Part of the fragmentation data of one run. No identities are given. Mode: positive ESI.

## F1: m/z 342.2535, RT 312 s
mz,intensity
340.229,75
324.232,46
312.234,15
256.136,16
245.138,15
244.138,27
224.141,15
216.097,35
214.084,15
205.023,15
203.066,14
202.082,20
198.096,41
197.076,16
196.078,42
186.059,35
185.082,22
184.069,46
183.070,19
175.057,18
173.085,14
172.077,87
162.058,16
160.072,27
159.067,100
158.068,26
147.070,14
93.067,14

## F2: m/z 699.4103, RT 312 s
mz,intensity
554.370,8
553.332,49
539.261,7
537.191,8
521.616,13
503.244,50
433.164,9
430.065,7
410.306,10
409.285,21
408.292,31
407.281,80
399.205,11
379.386,11
357.199,9
349.078,7
333.104,9
318.141,8
315.107,100
239.167,17
212.157,11
211.130,14
210.037,11
203.029,8
189.012,10
170.050,10
153.129,9
129.059,8

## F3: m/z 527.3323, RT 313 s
mz,intensity
509.202,3
411.203,3
401.260,4
398.226,3
382.261,42
381.265,100
358.190,9
357.192,73
331.154,3
329.135,3
316.223,3
315.193,3
313.170,3
301.141,3
289.138,3
287.191,5
277.180,4
263.127,4
229.141,3
212.134,14
211.133,49
189.161,3
187.057,9
186.845,4
173.148,5
159.006,4
153.122,4
137.136,4

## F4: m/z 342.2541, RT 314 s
mz,intensity
340.230,100
324.225,44
301.139,19
280.151,21
242.124,18
238.120,27
224.112,16
212.112,25
201.114,18
200.104,25
199.100,29
198.090,51
196.075,49
189.073,18
189.003,17
188.074,14
186.065,30
185.089,14
184.080,21
176.074,31
173.089,25
172.075,61
161.030,17
160.085,19
159.067,61
146.045,19
145.052,29
107.082,15

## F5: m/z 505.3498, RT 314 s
mz,intensity
189.150,4
172.138,7
171.139,49
154.132,6
153.129,100
136.126,4
135.120,17
111.118,7
109.101,5
107.086,3
101.062,2
97.064,5
95.085,5

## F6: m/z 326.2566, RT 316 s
mz,intensity
324.236,89
241.143,3
238.119,2
225.122,2
224.112,4
214.119,4
212.112,5
211.110,2
210.094,3
200.106,4
199.099,8
198.093,37
187.092,3
186.094,10
185.083,19
184.077,29
183.061,2
174.089,6
173.083,19
172.077,100
169.083,2
168.088,4
160.075,17
159.069,33
146.060,3
145.054,5
130.076,3
110.109,2

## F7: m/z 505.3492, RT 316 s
mz,intensity
172.141,7
171.139,43
154.132,7
153.129,100
136.122,4
135.118,28
109.103,3
107.086,5
97.065,3
93.069,4

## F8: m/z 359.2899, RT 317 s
mz,intensity
286.176,4
174.147,4
173.142,4
171.141,24
154.134,22
153.127,100
138.097,7
136.119,6
135.116,53
115.077,10
111.111,6
109.103,13
108.085,4
107.086,19
105.071,5
97.064,18
95.089,15
93.069,5
83.084,11
81.068,13
79.056,8
77.038,6
69.068,9

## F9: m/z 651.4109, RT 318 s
mz,intensity
516.360,5
406.048,8
390.051,6
375.276,7
341.262,7
293.151,6
257.096,5
239.100,6
221.079,5
207.165,8
203.075,6
189.145,16
179.068,5
173.157,10
171.137,54
157.051,5
154.133,9
153.127,100
147.070,5
143.062,8
135.122,20
121.035,10
111.121,7
111.040,8
109.101,9
107.086,6

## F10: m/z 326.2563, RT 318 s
mz,intensity
324.232,30
308.237,3
282.185,4
257.188,4
224.103,3
215.186,4
214.126,4
212.104,7
202.086,4
200.105,5
199.092,9
198.090,14
196.078,3
190.030,5
186.091,7
185.083,10
184.075,16
183.100,4
181.096,3
175.074,4
173.084,11
172.075,100
170.058,4
168.086,5
160.074,15
159.069,20
131.080,5
81.067,5

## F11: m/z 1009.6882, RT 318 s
mz,intensity
360.282,4
359.280,11
341.270,10
293.126,9
275.112,3
257.103,2
239.093,4
190.154,3
189.149,26
172.143,10
171.139,100
154.131,5
153.129,52
147.067,2
135.117,5
111.048,3

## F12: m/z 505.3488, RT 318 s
mz,intensity
172.142,2
171.138,47
154.132,10
153.128,100
135.118,27
125.132,2
111.113,4
109.103,3
107.088,4
97.065,6

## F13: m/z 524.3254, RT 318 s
mz,intensity
521.350,7
504.250,8
503.235,8
417.235,7
415.240,11
382.259,14
381.261,96
357.190,100
317.130,8
313.136,8
301.084,7
270.188,10
269.110,7
252.265,9
245.028,9
227.090,8
221.031,11
211.131,74
203.019,7
201.009,14
189.003,7
187.050,9
171.137,28
169.050,7
153.127,33
135.114,7
95.089,9
83.082,9

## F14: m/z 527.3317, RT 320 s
mz,intensity
433.270,5
410.155,7
409.278,6
385.219,6
384.265,7
382.262,11
381.262,89
358.200,13
357.188,91
352.265,6
330.167,6
281.119,6
266.158,6
263.120,7
254.141,6
245.038,6
212.132,14
211.131,100
194.102,7
187.062,10
186.087,8
183.998,8
183.100,13
173.147,7
171.132,6
153.129,8
145.105,5
127.040,7

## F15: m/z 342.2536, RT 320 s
mz,intensity
340.254,14
325.229,26
324.227,74
299.184,15
298.214,12
284.195,14
272.171,13
270.188,14
260.171,13
254.161,19
228.096,19
224.122,12
212.105,14
201.093,15
200.113,15
198.089,29
188.066,24
186.094,32
185.084,16
175.061,16
173.089,12
172.080,82
162.055,34
160.076,18
159.067,100
158.975,17
158.059,50
72.080,12

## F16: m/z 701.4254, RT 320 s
mz,intensity
615.114,8
556.362,7
555.345,23
538.477,6
532.282,8
529.345,6
503.243,19
478.843,7
410.294,14
409.295,100
409.156,6
401.067,7
358.199,7
357.178,8
333.115,30
316.120,7
315.100,56
253.055,8
248.060,9
245.038,8
239.167,7
238.162,10
211.135,14
200.196,5
172.059,6
165.164,8
163.147,5
83.047,7

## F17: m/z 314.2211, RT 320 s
mz,intensity
312.226,82
296.336,27
296.193,12
277.933,10
269.214,12
246.107,12
226.116,19
218.037,9
216.112,12
214.084,12
212.065,20
202.077,15
200.061,10
199.107,9
189.081,20
188.072,90
186.056,34
184.075,10
183.065,12
176.075,25
175.064,100
171.123,9
170.089,17
165.058,9
162.058,10
147.058,21
146.060,39
144.975,10

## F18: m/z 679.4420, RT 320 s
mz,intensity
375.238,6
293.117,10
275.123,17
257.109,11
239.091,16
231.084,6
221.088,5
200.174,5
199.171,73
189.154,9
182.165,9
181.160,80
179.068,6
172.074,6
171.139,82
171.061,7
167.145,8
164.150,7
163.148,66
153.126,100
147.063,11
135.122,10
129.050,5
115.079,7
111.051,9
97.103,12
95.086,10
85.027,11

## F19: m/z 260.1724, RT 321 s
mz,intensity
258.164,11
200.085,8
190.082,7
188.073,40
186.090,7
176.061,10
175.064,100
168.085,6
159.070,7
154.061,8
147.063,19
146.059,27
145.105,8
134.075,8
133.058,8

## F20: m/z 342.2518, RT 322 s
mz,intensity
340.255,18
325.241,39
324.238,23
266.159,11
244.137,32
230.116,26
228.145,19
224.848,16
216.103,15
214.123,32
202.090,11
200.106,11
199.092,22
198.093,43
188.078,13
186.183,10
186.099,17
180.042,12
175.062,17
174.054,25
173.077,19
172.077,100
162.055,26
160.071,16
159.066,49
158.064,15
143.116,12
119.038,12

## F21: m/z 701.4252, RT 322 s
mz,intensity
556.350,9
555.349,30
531.278,6
505.253,9
504.255,9
503.252,18
410.303,28
409.294,100
385.219,6
376.017,6
358.188,6
357.198,6
333.111,19
317.114,5
316.116,11
315.106,68
301.172,7
295.162,6
283.100,7
245.031,14
239.167,12
211.132,23
201.000,6
200.178,7
196.078,6
187.046,5
169.044,13
145.028,6

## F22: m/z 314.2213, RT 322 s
mz,intensity
312.209,41
296.332,25
294.189,14
268.201,21
242.143,13
213.087,12
209.105,13
205.089,18
202.090,22
201.081,12
200.111,22
198.092,17
189.076,49
188.071,63
187.063,14
186.057,53
185.080,31
184.079,37
182.118,15
176.075,17
175.062,100
174.055,27
172.082,13
170.095,11
160.036,17
154.006,17
147.066,32
146.065,26

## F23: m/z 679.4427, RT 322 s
mz,intensity
369.302,5
293.121,12
275.108,11
257.102,5
239.094,18
217.184,10
201.080,8
200.173,9
199.171,100
189.151,7
183.065,6
182.161,9
181.160,61
179.145,6
172.143,17
171.138,92
171.065,6
164.154,8
163.149,43
153.128,100
147.065,7
139.115,9
135.118,36
129.056,7
111.043,10
107.086,8
93.071,5
83.047,9

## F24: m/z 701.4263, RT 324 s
mz,intensity
556.358,10
555.357,24
533.284,7
532.278,8
531.282,19
524.824,9
516.853,6
504.246,10
503.248,31
416.298,6
411.267,6
410.294,39
409.293,100
385.228,8
357.194,8
339.170,7
333.120,9
315.107,95
239.160,22
230.155,6
211.131,25
210.092,6
200.179,8
154.133,6
153.121,9
129.054,12
126.008,7
85.034,6

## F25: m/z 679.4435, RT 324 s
mz,intensity
293.128,15
275.114,9
257.106,16
240.098,4
239.094,19
213.075,5
200.174,8
199.170,100
189.146,4
182.165,11
181.160,97
172.144,8
171.139,90
171.067,10
164.150,12
163.149,66
154.132,16
153.128,84
153.058,6
147.066,5
135.117,22
129.062,7
121.102,5
111.051,7
107.086,6
83.086,5
83.049,4
71.050,5

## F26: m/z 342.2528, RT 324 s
mz,intensity
324.229,36
254.161,12
252.164,10
244.131,15
230.112,19
214.127,13
211.101,17
202.084,43
202.028,16
200.108,31
188.078,28
186.092,45
184.076,14
177.070,13
175.062,27
174.068,19
173.097,22
172.077,18
171.099,18
163.058,13
162.060,24
161.046,13
160.050,15
159.067,100
158.059,16
146.067,11
145.059,13
86.101,10

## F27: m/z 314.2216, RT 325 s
mz,intensity
312.238,20
296.330,8
272.203,11
268.201,10
258.161,7
230.126,7
212.065,8
209.086,9
203.084,8
200.066,9
199.062,7
192.072,11
189.073,11
188.075,26
186.055,13
176.072,16
175.063,100
174.055,14
172.076,11
168.077,10
162.058,8
159.070,11
158.065,8
147.070,9
146.063,8
118.066,10

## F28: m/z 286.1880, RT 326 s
mz,intensity
284.331,5
272.204,5
271.185,4
231.113,5
216.103,5
214.084,5
206.102,8
202.086,11
201.082,7
200.078,6
198.083,5
189.073,8
188.067,26
187.062,17
186.057,100
184.079,7
176.070,4
175.063,63
162.054,2
160.070,5
159.066,11
158.059,6
147.070,21
146.059,9
143.070,4
142.066,4

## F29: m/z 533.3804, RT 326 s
mz,intensity
218.189,10
199.181,6
182.164,5
181.161,23
179.144,31
172.143,5
171.136,32
163.151,23
162.136,5
161.135,44
156.110,8
155.138,8
153.130,100
137.132,21
135.115,15
129.125,6
127.076,7
123.120,6
121.105,5
109.101,8
105.071,8
97.065,14
96.092,7
95.087,8
83.088,5
81.070,15
71.050,9

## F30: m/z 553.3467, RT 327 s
mz,intensity
551.364,10
485.858,15
409.297,14
408.277,28
407.282,100
386.222,8
358.194,9
357.192,76
342.194,12
323.141,10
288.229,11
287.191,10
286.176,12
279.146,11
270.178,11
263.049,8
255.128,10
239.157,12
237.135,11
224.065,12
212.139,11
211.128,38
204.021,13
198.101,15
187.054,11
169.054,14
143.017,12
140.981,12

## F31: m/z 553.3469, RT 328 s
mz,intensity
480.057,5
409.282,7
408.279,17
407.276,100
383.205,11
358.194,9
357.185,83
341.191,7
334.152,8
331.222,8
317.175,6
305.134,6
300.122,8
297.236,6
271.117,6
264.062,7
239.167,10
239.009,8
237.150,5
219.135,8
213.143,6
212.157,7
211.131,34
197.142,5
187.062,10
182.169,7
172.142,6
169.054,6

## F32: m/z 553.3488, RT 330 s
mz,intensity
511.071,7
509.090,8
409.290,28
408.277,28
407.276,100
383.194,8
360.362,5
358.196,18
357.186,76
329.125,5
311.119,5
286.035,5
272.192,5
271.131,6
270.177,5
239.156,6
237.150,5
229.140,7
229.053,6
227.022,9
213.114,8
212.143,5
211.131,89
187.059,5
182.987,9
181.121,7
169.045,6
153.125,8

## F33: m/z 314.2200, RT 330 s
mz,intensity
312.198,31
297.334,15
296.329,14
273.213,13
271.162,15
270.197,13
268.221,11
261.159,16
243.145,19
239.146,20
225.048,17
214.083,14
213.077,25
212.083,11
202.080,16
200.061,17
197.034,12
189.079,28
188.076,57
186.062,44
176.070,15
175.062,100
174.054,99
159.070,15
146.064,26
130.075,16
122.089,11

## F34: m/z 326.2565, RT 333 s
mz,intensity
324.252,24
304.989,23
277.094,30
271.131,23
254.151,20
213.115,33
211.017,30
198.091,22
191.050,19
190.031,48
186.085,29
185.091,54
185.002,19
184.075,97
182.999,36
173.091,17
172.070,30
168.085,25
165.099,25
161.070,23
159.067,100
147.062,23
146.066,19
103.055,32
100.024,23
95.070,31

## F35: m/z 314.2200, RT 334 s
mz,intensity
314.216,100
312.201,14
296.331,15
296.204,6
272.204,8
266.190,7
242.114,8
224.113,9
214.084,6
203.093,6
202.984,6
201.082,7
195.107,8
188.070,27
187.058,15
186.063,5
185.089,7
184.111,8
175.066,34
174.057,12
167.005,6
162.067,9
154.030,11
149.071,7
147.078,23
146.059,7

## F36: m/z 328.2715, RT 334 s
mz,intensity
326.382,10
326.251,100
271.122,5
264.125,4
263.111,5
253.116,4
247.088,4
242.144,5
235.143,4
203.093,5
200.107,5
199.098,3
198.101,4
193.064,4
186.084,6
185.084,11
184.077,28
173.087,8
172.070,18
170.050,4
160.069,4
159.068,38
143.002,8
121.105,4
120.034,7
112.990,6
96.092,5
95.089,5

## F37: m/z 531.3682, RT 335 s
mz,intensity
197.152,8
182.164,5
181.158,10
179.143,34
172.141,3
171.139,33
163.147,12
162.138,4
161.133,29
156.145,4
155.141,6
154.132,16
153.128,100
138.136,10
137.133,42
136.123,6
135.118,37
133.101,9
127.069,3
119.087,15
111.087,5
109.102,8
107.087,6
101.060,4
95.085,9
93.070,5
83.050,3
81.070,7

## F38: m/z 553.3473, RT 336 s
mz,intensity
465.232,6
410.309,6
409.293,24
408.284,15
407.276,86
385.212,6
363.031,6
362.266,9
358.196,12
357.190,94
341.782,9
327.118,8
315.148,8
313.089,6
287.115,6
281.120,7
280.298,8
255.139,7
237.156,10
235.094,6
212.130,18
211.133,100
207.009,8
187.058,21
173.148,5
169.049,16
154.133,6
153.122,9

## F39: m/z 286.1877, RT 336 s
mz,intensity
275.188,5
244.132,5
242.144,7
241.135,5
232.200,7
230.117,6
229.151,4
216.104,5
203.030,5
202.087,5
201.082,4
200.078,6
198.094,7
189.076,17
188.069,26
186.054,83
176.069,14
175.065,100
174.053,7
170.056,6
162.051,4
159.059,9
156.078,7
147.078,5
146.056,18
144.079,6
143.070,6
130.068,6

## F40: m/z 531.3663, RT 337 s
mz,intensity
361.890,7
301.107,4
199.170,12
181.160,19
179.145,23
171.139,31
164.159,4
163.150,12
162.137,10
161.133,48
155.138,4
154.133,14
153.128,100
141.125,4
137.133,26
135.120,51
127.069,5
125.101,8
121.076,6
115.077,5
113.068,4
111.119,12
107.085,4
105.071,3
97.063,7
95.085,21
82.067,5
81.067,15

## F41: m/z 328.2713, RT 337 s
mz,intensity
328.267,100
326.250,74
290.082,4
289.139,4
273.136,6
242.129,8
231.098,6
228.091,5
227.091,7
225.021,7
214.112,4
203.066,9
188.085,7
187.150,5
187.089,4
185.086,13
184.076,5
181.053,5
176.062,6
174.089,8
173.084,7
172.074,5
160.075,4
159.073,17
158.998,6
145.067,7
130.054,8
124.126,5

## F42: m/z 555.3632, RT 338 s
mz,intensity
553.333,52
465.258,10
452.245,8
411.293,7
411.197,8
410.291,11
409.293,100
408.278,19
407.274,77
385.220,32
384.215,9
383.203,20
357.191,53
349.126,7
322.213,7
313.108,7
284.184,7
240.164,8
239.158,26
237.146,30
233.192,7
215.092,7
212.136,7
211.129,43
187.054,11
182.170,7
169.048,19
155.060,7

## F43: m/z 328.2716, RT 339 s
mz,intensity
326.675,2
326.251,100
309.223,4
307.153,6
298.215,3
290.201,3
271.184,3
256.198,4
247.088,5
231.055,3
211.082,4
207.091,4
198.088,3
192.083,6
190.030,4
186.096,3
185.087,15
184.080,18
175.065,5
174.046,5
173.078,11
172.078,13
168.077,4
160.080,8
159.068,21
158.966,3
98.981,5

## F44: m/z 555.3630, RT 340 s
mz,intensity
553.337,14
530.198,7
476.170,9
465.245,10
437.234,8
427.282,7
410.299,17
409.293,100
407.284,12
387.212,7
386.222,9
385.215,33
358.195,15
357.195,66
286.182,7
282.278,5
280.180,8
276.151,8
240.174,7
239.164,29
212.130,11
211.131,87
195.018,6
187.064,18
181.096,9
176.999,6
169.046,17
161.129,7

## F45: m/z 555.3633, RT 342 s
mz,intensity
553.329,10
493.304,6
425.254,5
410.290,29
409.292,98
386.215,7
385.219,32
375.239,6
373.143,5
359.199,8
358.194,6
357.189,100
313.106,5
307.131,4
305.127,9
288.196,6
286.176,5
250.204,4
240.164,5
239.256,6
239.164,24
221.146,4
212.130,6
211.130,52
209.926,7
187.063,12
184.084,6
169.049,11

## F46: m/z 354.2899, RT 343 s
mz,intensity
352.269,49
311.289,15
226.121,22
214.112,28
202.122,28
198.092,17
174.080,15
173.077,18
172.078,100
159.066,37
130.068,16
120.048,19

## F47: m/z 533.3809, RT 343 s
mz,intensity
499.083,4
428.903,4
270.157,3
200.175,7
199.169,47
182.171,8
181.160,48
172.141,5
171.139,43
164.154,12
163.149,56
155.139,3
155.076,3
154.131,12
153.129,100
139.095,3
135.119,27
115.107,3
112.084,3
111.087,8
109.101,4
107.088,7
101.091,4
98.070,4
97.067,10
93.073,8
83.085,7
69.071,3

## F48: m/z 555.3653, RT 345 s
mz,intensity
511.171,6
452.314,4
443.236,6
423.218,8
413.216,5
411.240,4
410.294,21
409.296,100
386.224,8
385.219,23
367.203,5
359.184,5
358.198,11
357.189,94
325.125,4
323.128,4
305.129,5
269.098,5
239.162,18
211.131,44
203.029,5
191.072,6
187.059,10
182.057,4
172.000,4
169.048,10
162.074,5
85.027,5

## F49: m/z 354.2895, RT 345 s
mz,intensity
352.259,55
317.129,24
212.110,18
203.147,22
198.082,14
173.080,18
172.073,100
159.074,20

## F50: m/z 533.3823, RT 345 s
mz,intensity
531.385,4
403.252,4
363.162,4
278.815,5
208.154,5
199.170,50
182.157,9
181.160,78
172.136,7
171.139,67
164.155,10
163.148,72
154.131,11
153.129,100
139.163,6
139.110,7
135.118,24
129.052,4
121.098,5
111.078,7
107.086,4
100.119,4
97.065,21
83.087,5
81.071,8
79.048,5
73.030,5
67.057,4

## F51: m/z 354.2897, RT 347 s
mz,intensity
352.263,39
284.205,26
282.221,31
257.167,28
239.146,27
228.147,24
190.979,29
188.092,22
186.095,56
184.075,36
174.088,28
173.079,38
172.076,100
159.076,76

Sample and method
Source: Pseudomonas aeruginosa
Acquired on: microTOF LC
Preparation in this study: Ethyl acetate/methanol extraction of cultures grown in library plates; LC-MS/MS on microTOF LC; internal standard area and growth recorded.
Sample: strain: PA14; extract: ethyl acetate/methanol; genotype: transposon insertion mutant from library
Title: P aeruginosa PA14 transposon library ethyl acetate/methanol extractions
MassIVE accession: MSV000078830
